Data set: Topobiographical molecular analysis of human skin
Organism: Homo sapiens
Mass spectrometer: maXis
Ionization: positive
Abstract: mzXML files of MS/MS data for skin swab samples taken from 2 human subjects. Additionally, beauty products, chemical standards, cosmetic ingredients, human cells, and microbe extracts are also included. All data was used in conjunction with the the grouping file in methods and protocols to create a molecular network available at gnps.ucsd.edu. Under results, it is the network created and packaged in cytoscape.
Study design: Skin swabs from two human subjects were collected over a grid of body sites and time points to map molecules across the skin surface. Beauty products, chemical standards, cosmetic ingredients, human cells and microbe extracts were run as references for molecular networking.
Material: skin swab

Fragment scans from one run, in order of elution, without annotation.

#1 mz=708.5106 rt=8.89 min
<pre>
(251.0430, 10);
(283.2582, 10);
(307.0992, 19);
(327.0770, 36);
(365.1304, 13);
(383.1388, 100);
(384.1416, 29);
(439.1998, 79);
(440.2049, 34);
(441.2079, 10);
(495.2674, 65);
(496.2668, 12);
(607.3916, 11);
(663.4506, 89);
(664.4528, 57);
(665.4572, 14);
(666.4525, 13);
(708.5076, 86)
</pre>

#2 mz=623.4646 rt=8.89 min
<pre>
(115.1108, 5);
(117.0893, 7);
(173.1518, 12);
(174.1553, 6);
(260.8329, 5);
(597.9531, 5);
(598.4597, 5);
(611.9719, 14);
(612.4660, 12);
(612.9697, 7);
(618.9751, 6);
(619.9042, 7);
(620.4047, 10);
(620.4831, 100);
(620.9162, 6);
(620.9852, 74);
(621.4859, 67);
(623.4614, 68)
</pre>

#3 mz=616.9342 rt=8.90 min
<pre>
(115.1103, 6);
(117.0897, 7);
(139.0712, 5);
(173.1514, 18);
(231.1897, 8);
(257.1406, 6);
(608.4171, 8);
(608.9175, 17);
(609.4177, 7);
(609.4605, 7);
(611.9713, 22);
(612.4680, 19);
(612.9277, 7);
(613.4258, 17);
(613.9330, 8);
(614.4337, 7);
(614.4836, 10);
(616.9313, 100)
</pre>

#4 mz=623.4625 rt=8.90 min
<pre>
(115.1118, 6);
(117.0907, 18);
(173.1546, 12);
(231.1960, 8);
(373.9607, 6);
(611.9640, 6);
(612.4716, 15);
(612.9727, 6);
(613.4661, 7);
(619.4234, 5);
(619.9117, 20);
(620.4151, 7);
(620.4827, 100);
(620.9166, 8);
(620.9827, 73);
(621.4055, 7);
(621.4852, 56);
(623.4622, 74)
</pre>

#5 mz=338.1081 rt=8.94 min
<pre>
(151.0951, 18);
(190.1275, 19);
(239.0525, 19);
(296.2989, 13);
(336.1879, 16);
(338.1086, 100)
</pre>

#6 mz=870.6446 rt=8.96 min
<pre>
(108.0863, 10);
(115.1117, 19);
(117.0926, 13);
(173.1533, 40);
(233.1716, 10);
(290.2373, 9);
(301.7020, 9);
(407.2931, 9);
(445.3101, 8);
(523.2897, 9);
(772.2017, 10);
(862.3234, 9);
(867.6556, 100);
(867.8115, 9);
(868.1577, 76);
(868.6541, 76);
(868.7748, 12);
(870.6348, 55)
</pre>

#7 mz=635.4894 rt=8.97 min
<pre>
(117.0932, 8);
(125.0944, 7);
(179.1787, 5);
(256.2040, 6);
(309.3015, 5);
(334.7492, 4);
(339.2531, 5);
(626.9775, 15);
(627.4172, 6);
(627.4772, 15);
(627.5281, 9);
(627.7559, 5);
(627.9720, 9);
(629.9347, 5);
(632.4379, 5);
(632.9223, 6);
(633.4717, 8);
(635.4843, 100)
</pre>

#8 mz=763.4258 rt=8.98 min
<pre>
(149.0176, 9);
(159.1119, 7);
(214.1550, 7);
(233.1760, 7);
(255.2293, 7);
(256.2328, 12);
(270.7018, 8);
(283.2681, 7);
(288.1476, 8);
(301.0253, 10);
(376.2168, 7);
(573.4373, 9);
(643.4680, 35);
(644.4857, 8);
(663.4710, 9);
(664.4911, 8);
(743.5602, 8);
(763.4212, 100)
</pre>

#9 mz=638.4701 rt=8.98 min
<pre>
(173.1526, 22);
(174.1589, 10);
(231.1894, 14);
(233.1714, 9);
(265.2406, 7);
(269.7082, 7);
(301.7225, 7);
(410.8412, 8);
(443.3023, 8);
(499.0224, 8);
(512.3454, 8);
(626.9747, 25);
(627.4726, 12);
(627.9815, 22);
(635.4892, 82);
(635.9880, 92);
(636.4873, 78);
(638.4678, 100)
</pre>

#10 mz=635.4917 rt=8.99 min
<pre>
(115.1102, 6);
(117.0895, 3);
(173.1542, 11);
(174.1538, 3);
(233.1740, 4);
(269.7188, 4);
(289.2317, 4);
(311.2908, 3);
(327.7597, 3);
(369.2558, 3);
(429.2828, 3);
(626.9690, 15);
(627.4709, 14);
(627.9772, 5);
(629.4490, 5);
(630.4769, 3);
(633.4008, 3);
(635.4888, 100)
</pre>

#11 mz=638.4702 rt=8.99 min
<pre>
(117.0904, 12);
(143.1045, 7);
(173.1524, 10);
(175.1326, 8);
(219.1268, 8);
(233.1707, 7);
(270.2178, 8);
(298.7366, 8);
(330.2501, 6);
(626.9741, 26);
(627.4756, 16);
(627.9820, 11);
(629.4531, 7);
(635.4877, 96);
(635.9889, 90);
(636.4891, 62);
(636.5795, 9);
(638.4685, 100)
</pre>

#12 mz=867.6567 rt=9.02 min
<pre>
(115.1107, 45);
(151.1121, 11);
(157.1203, 11);
(173.1510, 30);
(175.1321, 17);
(231.1948, 17);
(233.1748, 12);
(300.3047, 11);
(546.4066, 10);
(595.4012, 10);
(603.3839, 11);
(736.3992, 10);
(773.6324, 11);
(783.6073, 10);
(852.5626, 11);
(865.6188, 11);
(865.9663, 11);
(867.6541, 100)
</pre>

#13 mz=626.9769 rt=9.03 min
<pre>
(115.1106, 20);
(117.0900, 26);
(159.1369, 9);
(173.1515, 56);
(174.1565, 11);
(214.1521, 9);
(231.1931, 35);
(233.1730, 15);
(243.1782, 10);
(251.1824, 8);
(269.7159, 22);
(270.2200, 9);
(272.1910, 8);
(298.7381, 8);
(299.2432, 9);
(301.7168, 9);
(624.5427, 15);
(626.9755, 100)
</pre>

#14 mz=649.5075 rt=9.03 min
<pre>
(173.1585, 10);
(227.2080, 8);
(228.2011, 8);
(236.0706, 10);
(269.7310, 9);
(277.7141, 8);
(337.1031, 16);
(388.6934, 9);
(494.3609, 8);
(547.0203, 10);
(626.4265, 8);
(645.9513, 31);
(646.4598, 13);
(646.9474, 13);
(647.3335, 9);
(647.4338, 14);
(647.4865, 10);
(649.5013, 100)
</pre>

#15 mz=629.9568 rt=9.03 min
<pre>
(115.1103, 52);
(117.0899, 19);
(173.1523, 78);
(174.1557, 15);
(175.1323, 25);
(214.1552, 13);
(231.1929, 33);
(233.1715, 24);
(269.7203, 30);
(270.2188, 13);
(272.1997, 11);
(291.2331, 13);
(298.7389, 17);
(429.2864, 14);
(626.9723, 86);
(627.4766, 100);
(627.9763, 42);
(629.9533, 32)
</pre>

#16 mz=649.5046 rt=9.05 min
<pre>
(115.1105, 7);
(117.0903, 7);
(227.1901, 4);
(254.2220, 5);
(289.2375, 6);
(337.1028, 14);
(428.2412, 4);
(627.9719, 7);
(637.4497, 4);
(638.4291, 6);
(640.9846, 7);
(641.9858, 8);
(645.9495, 25);
(646.4557, 24);
(646.9514, 11);
(647.4579, 6);
(647.9484, 5);
(649.5025, 100)
</pre>

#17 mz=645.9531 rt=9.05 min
<pre>
(115.1110, 25);
(117.0895, 9);
(173.1501, 20);
(175.1379, 6);
(267.2292, 6);
(278.1748, 6);
(321.2365, 6);
(541.8618, 6);
(563.4640, 8);
(637.4382, 14);
(637.9368, 10);
(638.4350, 8);
(640.9814, 10);
(641.4410, 9);
(641.5263, 8);
(642.4553, 11);
(643.4489, 8);
(645.9525, 100)
</pre>

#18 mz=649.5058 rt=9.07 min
<pre>
(115.1125, 4);
(173.1530, 9);
(231.1983, 5);
(233.1699, 4);
(312.7554, 4);
(337.1017, 6);
(407.3045, 3);
(627.9734, 5);
(637.3618, 3);
(637.4397, 3);
(640.9826, 8);
(641.4930, 6);
(645.9511, 18);
(646.4530, 22);
(646.9528, 20);
(647.4514, 14);
(647.9250, 6);
(649.5034, 100)
</pre>

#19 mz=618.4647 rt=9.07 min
<pre>
(115.0715, 13);
(115.1110, 25);
(117.0903, 37);
(173.1517, 100);
(174.1552, 21);
(175.1313, 42);
(231.1935, 72);
(232.1930, 19);
(233.1744, 33);
(289.2319, 22);
(291.2157, 33);
(349.2598, 22);
(407.2939, 26);
(465.3419, 19);
(615.4630, 15);
(615.9337, 18);
(616.9362, 23);
(618.4572, 13)
</pre>

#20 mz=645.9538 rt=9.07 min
<pre>
(115.1128, 13);
(117.0908, 7);
(173.1541, 10);
(231.1906, 8);
(309.7074, 5);
(365.1258, 6);
(404.8987, 5);
(637.4454, 10);
(637.9322, 7);
(640.7830, 5);
(640.9912, 7);
(641.4918, 6);
(641.9543, 13);
(642.4492, 22);
(642.9517, 8);
(643.4441, 11);
(643.5071, 5);
(645.9530, 100)
</pre>

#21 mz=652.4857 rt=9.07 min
<pre>
(115.1110, 4);
(117.0894, 6);
(173.1537, 12);
(175.1292, 6);
(227.1992, 7);
(272.1890, 5);
(337.1072, 9);
(463.3692, 5);
(627.4693, 6);
(627.9753, 5);
(641.4901, 10);
(641.9929, 8);
(648.9335, 9);
(649.5045, 100);
(650.0051, 100);
(650.4412, 5);
(650.5061, 84);
(652.4822, 68)
</pre>

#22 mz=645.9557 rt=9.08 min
<pre>
(115.1118, 6);
(173.1518, 8);
(174.1545, 3);
(175.1301, 3);
(231.1915, 4);
(251.1646, 4);
(563.4613, 3);
(626.9754, 4);
(637.4371, 4);
(637.9411, 3);
(640.9884, 8);
(641.4890, 3);
(641.9490, 7);
(642.4482, 12);
(642.5830, 3);
(642.9494, 6);
(642.9940, 4);
(645.9526, 100)
</pre>

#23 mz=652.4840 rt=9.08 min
<pre>
(115.1088, 7);
(173.1522, 6);
(231.1957, 8);
(273.1971, 4);
(337.1042, 7);
(626.9694, 4);
(627.9795, 7);
(640.9915, 7);
(641.4933, 5);
(641.9979, 5);
(648.4344, 6);
(648.9288, 12);
(649.4381, 8);
(649.5032, 100);
(649.9395, 8);
(650.0073, 87);
(650.5083, 54);
(652.4839, 39)
</pre>

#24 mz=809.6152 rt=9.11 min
<pre>
(115.1115, 15);
(117.0892, 24);
(173.1524, 26);
(213.1498, 9);
(231.1900, 9);
(233.1739, 17);
(257.2459, 9);
(291.2119, 11);
(300.2190, 9);
(371.2284, 10);
(389.2861, 8);
(407.3110, 12);
(640.4410, 18);
(728.4262, 10);
(795.5190, 10);
(803.5861, 13);
(805.5545, 14);
(809.6144, 100)
</pre>

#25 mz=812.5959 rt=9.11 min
<pre>
(115.1118, 6);
(173.1526, 32);
(175.1318, 9);
(199.1443, 7);
(231.1935, 7);
(233.1732, 9);
(298.7326, 7);
(330.7363, 7);
(381.2549, 7);
(421.2188, 6);
(545.3834, 9);
(799.2188, 8);
(809.3458, 7);
(809.6110, 82);
(809.9379, 8);
(810.1180, 100);
(810.6171, 78);
(812.5936, 55)
</pre>

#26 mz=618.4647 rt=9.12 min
<pre>
(115.0731, 13);
(115.1115, 26);
(117.0898, 30);
(173.1519, 100);
(174.1560, 21);
(175.1318, 42);
(203.1622, 8);
(231.1934, 18);
(233.1734, 43);
(289.2377, 25);
(290.2290, 9);
(291.2167, 33);
(349.2591, 15);
(407.2977, 26);
(408.3003, 11);
(523.3864, 12);
(616.4536, 10);
(618.4701, 13)
</pre>

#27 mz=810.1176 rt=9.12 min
<pre>
(115.1109, 11);
(116.1136, 7);
(117.0894, 15);
(173.1530, 18);
(175.1330, 9);
(185.1330, 8);
(227.1964, 6);
(231.1969, 9);
(233.1754, 8);
(365.1398, 10);
(366.1294, 6);
(640.9401, 11);
(641.4800, 7);
(801.4462, 6);
(802.0878, 6);
(807.2202, 6);
(808.5798, 8);
(810.1156, 100)
</pre>

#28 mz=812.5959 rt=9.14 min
<pre>
(115.1095, 14);
(117.0896, 10);
(173.1531, 17);
(175.1293, 4);
(176.1366, 4);
(231.1945, 5);
(289.2303, 4);
(387.2722, 5);
(407.3088, 4);
(429.2847, 5);
(446.3132, 4);
(640.4366, 7);
(801.1106, 5);
(809.6130, 84);
(810.1166, 100);
(810.6143, 47);
(810.8919, 5);
(812.5903, 47)
</pre>

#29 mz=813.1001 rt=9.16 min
<pre>
(115.1095, 16);
(116.1162, 7);
(117.0880, 16);
(173.1504, 19);
(175.1304, 6);
(231.1939, 13);
(234.1775, 6);
(255.2280, 8);
(283.2614, 6);
(289.2354, 7);
(349.2475, 6);
(801.6114, 11);
(809.6153, 69);
(810.1142, 100);
(810.6162, 77);
(810.8442, 6);
(811.1188, 30);
(813.0947, 61)
</pre>

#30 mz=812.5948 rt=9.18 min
<pre>
(115.1106, 14);
(117.0890, 4);
(118.0907, 3);
(157.1145, 3);
(159.1349, 4);
(173.1530, 15);
(231.1920, 5);
(232.1949, 5);
(233.1732, 4);
(269.7148, 4);
(289.2366, 3);
(501.3392, 3);
(801.5979, 6);
(809.1150, 4);
(809.6116, 91);
(810.1158, 100);
(810.6150, 69);
(812.5920, 63)
</pre>

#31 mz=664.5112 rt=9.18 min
<pre>
(95.0489, 7);
(116.1135, 6);
(117.0879, 11);
(175.1327, 10);
(175.1590, 6);
(220.1877, 6);
(256.2486, 6);
(259.2440, 6);
(298.7358, 6);
(342.2148, 5);
(545.3665, 5);
(547.5369, 5);
(616.4561, 6);
(655.9931, 13);
(656.4900, 6);
(656.9846, 13);
(657.7861, 8);
(664.5085, 100)
</pre>

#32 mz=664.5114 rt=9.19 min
<pre>
(115.1120, 3);
(117.0886, 6);
(173.1512, 7);
(175.1312, 2);
(231.1943, 2);
(233.1716, 2);
(298.7395, 2);
(301.7087, 2);
(323.1387, 2);
(327.7619, 2);
(359.2595, 2);
(655.9976, 11);
(656.4991, 8);
(656.9952, 2);
(658.9738, 2);
(662.4978, 2);
(662.7108, 2);
(664.5095, 100)
</pre>

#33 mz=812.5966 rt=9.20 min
<pre>
(115.1111, 8);
(117.0911, 8);
(157.1216, 4);
(173.1510, 26);
(175.1316, 5);
(231.1943, 7);
(233.1718, 7);
(463.3792, 3);
(809.6126, 57);
(810.1148, 100);
(810.6165, 53);
(812.5963, 80)
</pre>

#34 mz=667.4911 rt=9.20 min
<pre>
(115.1108, 6);
(118.0936, 5);
(173.1553, 4);
(174.1526, 6);
(175.1317, 6);
(233.1711, 7);
(283.2648, 4);
(298.7333, 5);
(299.2408, 5);
(656.0011, 17);
(656.4977, 6);
(657.0065, 5);
(657.4979, 6);
(658.4774, 5);
(664.5104, 100);
(665.0098, 85);
(665.5089, 34);
(667.4892, 64)
</pre>

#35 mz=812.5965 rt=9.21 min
<pre>
(115.1109, 7);
(117.0894, 9);
(173.1521, 11);
(175.1325, 7);
(231.1926, 5);
(233.1761, 3);
(809.6122, 100);
(810.1146, 82);
(810.6162, 53);
(812.5949, 60)
</pre>

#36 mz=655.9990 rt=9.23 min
<pre>
(115.1103, 28);
(117.0897, 26);
(173.1517, 59);
(175.1302, 11);
(231.1947, 33);
(233.1733, 40);
(241.1953, 14);
(243.1730, 11);
(269.7164, 22);
(272.1939, 10);
(289.2376, 11);
(298.7378, 40);
(299.2435, 18);
(327.7632, 15);
(347.2780, 14);
(356.7802, 14);
(480.3828, 11);
(655.9929, 100)
</pre>

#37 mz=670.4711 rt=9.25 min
<pre>
(115.1102, 4);
(173.1532, 6);
(174.1564, 3);
(658.4723, 3);
(658.9753, 5);
(659.4760, 5);
(666.9869, 100);
(667.4884, 98);
(667.9897, 57);
(668.4914, 15);
(670.4679, 26)
</pre>

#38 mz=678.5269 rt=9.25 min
<pre>
(117.0869, 7);
(118.0928, 6);
(173.1523, 8);
(231.1934, 6);
(255.2317, 11);
(256.2487, 5);
(337.1058, 11);
(365.1328, 14);
(666.4849, 6);
(667.4641, 6);
(670.0129, 11);
(670.5113, 8);
(674.9768, 24);
(675.4744, 38);
(675.9745, 16);
(676.4761, 14);
(676.5590, 6);
(678.5237, 100)
</pre>

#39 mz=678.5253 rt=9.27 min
<pre>
(115.0747, 5);
(115.1108, 10);
(117.0886, 12);
(173.1514, 13);
(175.1334, 4);
(255.2305, 12);
(280.1783, 7);
(337.1043, 5);
(365.1348, 28);
(670.0156, 7);
(671.0142, 5);
(674.9711, 36);
(675.4768, 34);
(675.9664, 20);
(676.4827, 8);
(676.5808, 10);
(676.9832, 9);
(678.5251, 100)
</pre>

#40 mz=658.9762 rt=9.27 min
<pre>
(115.1116, 39);
(117.0900, 26);
(173.1527, 64);
(174.1551, 13);
(175.1319, 17);
(231.1949, 29);
(233.1750, 21);
(269.7162, 32);
(289.2349, 14);
(298.7386, 21);
(301.2194, 12);
(327.7574, 16);
(347.2781, 18);
(385.7962, 15);
(655.9973, 88);
(656.4971, 100);
(656.9977, 24);
(658.9741, 45)
</pre>

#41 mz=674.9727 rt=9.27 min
<pre>
(115.1114, 6);
(117.0887, 6);
(173.1541, 6);
(231.1921, 7);
(255.2300, 9);
(279.2240, 6);
(281.2458, 8);
(655.9916, 6);
(663.4998, 6);
(666.4404, 6);
(666.4757, 6);
(666.9608, 8);
(670.0066, 6);
(670.4985, 6);
(670.9653, 16);
(671.4730, 18);
(671.9737, 7);
(674.9746, 100)
</pre>

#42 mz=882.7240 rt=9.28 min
<pre>
(145.1210, 100);
(217.1789, 51);
(218.1834, 35);
(289.2358, 78);
(290.2376, 11);
(361.2919, 47);
(433.3527, 37);
(434.3558, 23);
(505.4040, 24);
(577.4737, 16);
(578.4774, 11);
(649.5318, 15);
(650.5261, 12);
(722.5848, 17);
(865.6942, 32);
(866.7005, 25);
(867.7129, 14);
(882.7247, 52)
</pre>

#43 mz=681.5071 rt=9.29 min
<pre>
(117.0911, 9);
(173.1518, 9);
(231.1998, 6);
(255.2313, 19);
(337.1033, 6);
(365.1346, 11);
(670.0145, 5);
(670.5074, 6);
(671.0088, 5);
(677.4551, 7);
(677.9547, 10);
(678.4487, 17);
(678.5254, 95);
(678.9550, 9);
(679.0281, 100);
(679.5251, 60);
(679.5939, 7);
(681.5048, 49)
</pre>

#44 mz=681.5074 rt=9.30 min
<pre>
(115.1097, 5);
(117.0901, 7);
(173.1516, 12);
(255.2303, 13);
(256.2346, 5);
(365.1353, 8);
(655.9928, 7);
(670.5190, 8);
(671.0139, 5);
(677.4553, 7);
(677.9611, 12);
(678.4575, 12);
(678.5228, 100);
(679.0256, 87);
(679.4562, 5);
(679.5263, 51);
(679.5920, 6);
(681.5040, 41)
</pre>

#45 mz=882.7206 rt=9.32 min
<pre>
(117.0882, 5);
(145.1224, 23);
(146.1229, 8);
(185.1329, 5);
(214.8482, 5);
(277.2142, 5);
(279.1773, 5);
(580.4479, 5);
(668.4454, 8);
(669.4688, 9);
(669.9673, 8);
(711.9976, 5);
(813.0085, 5);
(865.6956, 15);
(866.7006, 8);
(879.8185, 5);
(880.6497, 8);
(882.7227, 100)
</pre>

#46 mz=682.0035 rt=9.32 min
<pre>
(115.1112, 8);
(117.0898, 5);
(231.1903, 5);
(255.2266, 8);
(256.2344, 5);
(297.2788, 4);
(365.1345, 8);
(656.5088, 7);
(658.4730, 5);
(677.9467, 6);
(678.4553, 9);
(678.5255, 84);
(678.9567, 8);
(679.0256, 100);
(679.4536, 5);
(679.5247, 66);
(680.0277, 32);
(682.0013, 35)
</pre>

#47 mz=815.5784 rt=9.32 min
<pre>
(115.1111, 4);
(173.1506, 4);
(369.2579, 4);
(561.4457, 5);
(811.6141, 5);
(812.0912, 65);
(812.4370, 3);
(812.5940, 100);
(813.0942, 60);
(813.5997, 19);
(815.5695, 24)
</pre>

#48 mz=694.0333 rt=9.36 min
<pre>
(99.0818, 12);
(107.9664, 11);
(118.0950, 14);
(129.9868, 11);
(173.1519, 34);
(233.1763, 11);
(255.2270, 16);
(264.2670, 11);
(443.8386, 11);
(515.3719, 13);
(579.3961, 12);
(651.7170, 12);
(685.0034, 15);
(685.5266, 12);
(691.2281, 13);
(691.5031, 23);
(692.0256, 15);
(694.0262, 100)
</pre>

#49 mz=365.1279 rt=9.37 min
<pre>
(133.0787, 66);
(151.0987, 83);
(165.0810, 69);
(205.1852, 69);
(220.0993, 76);
(255.1328, 66);
(285.1371, 52);
(304.9013, 66);
(317.1306, 100);
(322.3102, 69);
(326.0331, 66);
(339.1215, 72);
(347.3200, 55);
(349.3025, 79);
(358.1601, 66);
(359.6894, 66);
(363.2255, 69);
(363.2842, 69)
</pre>

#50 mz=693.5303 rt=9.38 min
<pre>
(115.1117, 17);
(117.0903, 12);
(173.1505, 33);
(233.1686, 10);
(292.2935, 10);
(301.2222, 9);
(330.2251, 14);
(357.2877, 10);
(379.9167, 10);
(493.3717, 10);
(655.9927, 10);
(685.0203, 18);
(685.5138, 10);
(686.0287, 15);
(690.5147, 9);
(690.9720, 12);
(691.4994, 19);
(693.5316, 100)
</pre>

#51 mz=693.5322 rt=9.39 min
<pre>
(115.0711, 4);
(115.1115, 7);
(117.0909, 7);
(173.1532, 8);
(174.1580, 2);
(213.1120, 2);
(231.1944, 4);
(261.2120, 3);
(291.2187, 3);
(298.7395, 2);
(427.3206, 2);
(685.0153, 7);
(685.5204, 8);
(687.4818, 2);
(690.5317, 3);
(691.5049, 4);
(691.9805, 2);
(693.5308, 100)
</pre>

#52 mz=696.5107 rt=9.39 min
<pre>
(115.1100, 14);
(117.0911, 5);
(173.1504, 12);
(231.1923, 5);
(233.1725, 5);
(269.7131, 6);
(349.2611, 5);
(445.3018, 6);
(685.0168, 10);
(685.0637, 7);
(685.5112, 5);
(686.5163, 6);
(687.9964, 5);
(692.5340, 5);
(693.5275, 100);
(694.0316, 80);
(694.5308, 39);
(696.5130, 57)
</pre>

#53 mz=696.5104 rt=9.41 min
<pre>
(115.1111, 5);
(117.0913, 5);
(173.1520, 9);
(231.1933, 8);
(233.1778, 5);
(289.2361, 3);
(685.0181, 7);
(685.5189, 6);
(686.0192, 4);
(687.4971, 4);
(693.3887, 3);
(693.5299, 82);
(694.0334, 100);
(694.5336, 42);
(696.5089, 54)
</pre>

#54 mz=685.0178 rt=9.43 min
<pre>
(115.1109, 44);
(117.0891, 25);
(157.1220, 10);
(173.1507, 41);
(231.1950, 48);
(232.1961, 13);
(243.1689, 15);
(269.7188, 30);
(289.2339, 15);
(298.7401, 16);
(308.2466, 12);
(348.2512, 11);
(356.7790, 15);
(443.8429, 14);
(463.3549, 11);
(682.5320, 25);
(683.4885, 39);
(685.0154, 100)
</pre>

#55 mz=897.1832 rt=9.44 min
<pre>
(115.0747, 8);
(115.1100, 8);
(116.0750, 8);
(173.1533, 29);
(214.1535, 8);
(231.1939, 8);
(233.1744, 15);
(242.2447, 9);
(333.1727, 8);
(485.3628, 10);
(587.4681, 15);
(589.4720, 12);
(699.3226, 9);
(814.5714, 15);
(890.1543, 10);
(891.5844, 8);
(894.8525, 10);
(897.1786, 100)
</pre>

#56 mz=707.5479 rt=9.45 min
<pre>
(115.0758, 6);
(115.1067, 9);
(227.2007, 13);
(228.2074, 8);
(233.1760, 9);
(255.2249, 8);
(281.2524, 14);
(283.2625, 11);
(284.2690, 8);
(337.1096, 6);
(365.1352, 20);
(366.1338, 8);
(703.9945, 12);
(704.4951, 29);
(704.9960, 18);
(705.4987, 13);
(705.5994, 9);
(707.5480, 100)
</pre>

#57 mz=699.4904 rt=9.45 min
<pre>
(173.1523, 4);
(696.0082, 74);
(696.5110, 100);
(697.0125, 50);
(697.5133, 13);
(699.4890, 15)
</pre>

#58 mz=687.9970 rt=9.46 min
<pre>
(115.1102, 25);
(117.0891, 20);
(173.1530, 42);
(231.1948, 24);
(233.1729, 37);
(243.1788, 10);
(269.7189, 18);
(270.2193, 11);
(289.2364, 13);
(327.7548, 15);
(328.2570, 11);
(387.2715, 12);
(485.3507, 11);
(487.3306, 11);
(685.0150, 100);
(685.5178, 80);
(686.0167, 34);
(687.9963, 30)
</pre>

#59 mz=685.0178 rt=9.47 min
<pre>
(115.1105, 27);
(117.0900, 21);
(173.1522, 57);
(174.1546, 11);
(175.1341, 9);
(231.1933, 45);
(233.1728, 21);
(243.1719, 8);
(269.7166, 27);
(289.2364, 13);
(298.7392, 16);
(299.2408, 18);
(301.7179, 8);
(327.7562, 19);
(330.2375, 8);
(356.7846, 19);
(463.3625, 8);
(685.0163, 100)
</pre>

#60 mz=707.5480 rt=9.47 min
<pre>
(117.0888, 4);
(173.1507, 13);
(227.2039, 4);
(231.1946, 6);
(281.2462, 7);
(282.2440, 5);
(283.2598, 4);
(365.1356, 21);
(366.1397, 9);
(699.0360, 6);
(702.5330, 4);
(703.5346, 4);
(703.9964, 14);
(704.4974, 21);
(704.9985, 17);
(705.5025, 8);
(705.9996, 4);
(707.5464, 100)
</pre>

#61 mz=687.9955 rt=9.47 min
<pre>
(115.1104, 35);
(117.0901, 18);
(173.1520, 56);
(175.1317, 12);
(231.1923, 22);
(233.1725, 17);
(269.7195, 14);
(272.1955, 8);
(289.2363, 17);
(298.7385, 22);
(299.2375, 8);
(301.2133, 12);
(327.7594, 11);
(347.2776, 15);
(685.0171, 100);
(685.5177, 81);
(686.0190, 52);
(687.9954, 33)
</pre>

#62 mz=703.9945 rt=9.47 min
<pre>
(115.1143, 7);
(173.1506, 30);
(231.1933, 11);
(283.2613, 9);
(309.2037, 10);
(309.2282, 8);
(365.1340, 37);
(381.3672, 8);
(396.2639, 7);
(630.9432, 8);
(699.9907, 30);
(700.4969, 26);
(700.9957, 11);
(701.0452, 8);
(701.5407, 8);
(702.0467, 9);
(702.4824, 10);
(703.9946, 100)
</pre>

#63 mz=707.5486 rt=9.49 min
<pre>
(115.1096, 5);
(173.1532, 11);
(227.1981, 3);
(281.2407, 3);
(365.1338, 13);
(466.8309, 3);
(695.9866, 3);
(696.5751, 3);
(699.0355, 3);
(699.5433, 3);
(700.0397, 3);
(703.9952, 21);
(704.4955, 25);
(704.5977, 3);
(704.9952, 16);
(705.4930, 15);
(705.9941, 3);
(707.5417, 100)
</pre>

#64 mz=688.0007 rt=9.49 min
<pre>
(115.1107, 41);
(117.0905, 20);
(173.1519, 62);
(174.1566, 12);
(175.1322, 19);
(231.1950, 29);
(233.1733, 25);
(269.7173, 23);
(289.2345, 12);
(298.7404, 21);
(301.2231, 12);
(327.7600, 21);
(328.2587, 19);
(356.7826, 14);
(685.0191, 100);
(685.5195, 77);
(686.0210, 29);
(687.9984, 31)
</pre>

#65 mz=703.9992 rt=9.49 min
<pre>
(115.1119, 13);
(117.0898, 7);
(173.1494, 11);
(231.1905, 5);
(281.2469, 8);
(283.2616, 6);
(365.1352, 12);
(393.1001, 5);
(678.9572, 5);
(683.7264, 5);
(695.4788, 5);
(699.0250, 6);
(699.9874, 24);
(700.4890, 26);
(700.9915, 9);
(701.5369, 5);
(702.0320, 7);
(703.9961, 100)
</pre>

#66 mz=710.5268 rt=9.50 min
<pre>
(115.1101, 7);
(117.0910, 7);
(173.1529, 7);
(553.3302, 4);
(685.0055, 5);
(699.0249, 10);
(700.0364, 5);
(706.4738, 4);
(706.9736, 11);
(707.4715, 6);
(707.5458, 100);
(707.9238, 4);
(707.9779, 6);
(708.0462, 97);
(708.1909, 5);
(708.4608, 4);
(708.5488, 49);
(710.5251, 31)
</pre>

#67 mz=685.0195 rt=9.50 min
<pre>
(115.1112, 16);
(117.0910, 11);
(173.1521, 43);
(175.1308, 9);
(214.1546, 5);
(231.1942, 23);
(233.1731, 14);
(269.7180, 18);
(272.1947, 8);
(289.2358, 12);
(298.7393, 14);
(299.2385, 6);
(327.7586, 15);
(356.7803, 10);
(385.8037, 5);
(405.3197, 5);
(414.8252, 5);
(685.0177, 100)
</pre>

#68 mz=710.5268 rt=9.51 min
<pre>
(115.1082, 6);
(117.0880, 5);
(173.1534, 8);
(227.2018, 7);
(365.1405, 4);
(366.1327, 6);
(699.0309, 4);
(706.4752, 7);
(706.9753, 11);
(707.4713, 8);
(707.5462, 92);
(707.9727, 7);
(708.0455, 100);
(708.5482, 49);
(710.5300, 27)
</pre>

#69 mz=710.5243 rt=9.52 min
<pre>
(115.1118, 5);
(117.0897, 5);
(173.1494, 9);
(365.1331, 4);
(699.0281, 4);
(699.5340, 3);
(706.4747, 6);
(706.9777, 4);
(707.4764, 15);
(707.5464, 87);
(707.9688, 6);
(708.0494, 100);
(708.5468, 58);
(710.5256, 35)
</pre>

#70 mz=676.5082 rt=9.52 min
<pre>
(115.1105, 58);
(117.0891, 36);
(173.1530, 100);
(175.1327, 39);
(231.1603, 30);
(231.1947, 85);
(233.1712, 27);
(289.2349, 34);
(291.2119, 50);
(347.2748, 30);
(349.2585, 30);
(361.1579, 30);
(365.1382, 80);
(465.3386, 29);
(589.4753, 27);
(673.0082, 37);
(674.4819, 44);
(676.5034, 36)
</pre>

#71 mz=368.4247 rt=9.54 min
<pre>
(135.1185, 4);
(151.9688, 3);
(158.9590, 3);
(282.2853, 3);
(284.8098, 3);
(302.8184, 3);
(305.2416, 5);
(324.3215, 3);
(366.1373, 19);
(368.4231, 100)
</pre>

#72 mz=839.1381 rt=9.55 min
<pre>
(115.1129, 30);
(116.1156, 13);
(173.1535, 33);
(183.2091, 14);
(231.1958, 23);
(233.1705, 31);
(283.2632, 21);
(488.3326, 14);
(587.4700, 23);
(697.5307, 17);
(698.4857, 25);
(830.6241, 21);
(835.5481, 14);
(836.0342, 16);
(836.9294, 22);
(837.1043, 14);
(837.6100, 14);
(839.1347, 100)
</pre>

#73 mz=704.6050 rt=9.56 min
<pre>
(115.1125, 44);
(159.1369, 47);
(173.1539, 72);
(175.1301, 27);
(231.1944, 41);
(233.1690, 32);
(281.2495, 28);
(289.2354, 93);
(309.1990, 37);
(347.2776, 24);
(365.1363, 47);
(366.1382, 29);
(450.3755, 27);
(699.0291, 26);
(700.9888, 27);
(701.5313, 29);
(702.5522, 27);
(704.5988, 100)
</pre>

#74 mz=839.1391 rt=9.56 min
<pre>
(115.1089, 21);
(117.0932, 9);
(118.0949, 11);
(149.0564, 9);
(159.1370, 8);
(173.1536, 12);
(175.1326, 27);
(185.1328, 10);
(203.1822, 9);
(232.1935, 14);
(233.1746, 13);
(587.4576, 10);
(830.1130, 8);
(836.6184, 12);
(837.3144, 13);
(837.5610, 14);
(837.6110, 10);
(839.1372, 100)
</pre>
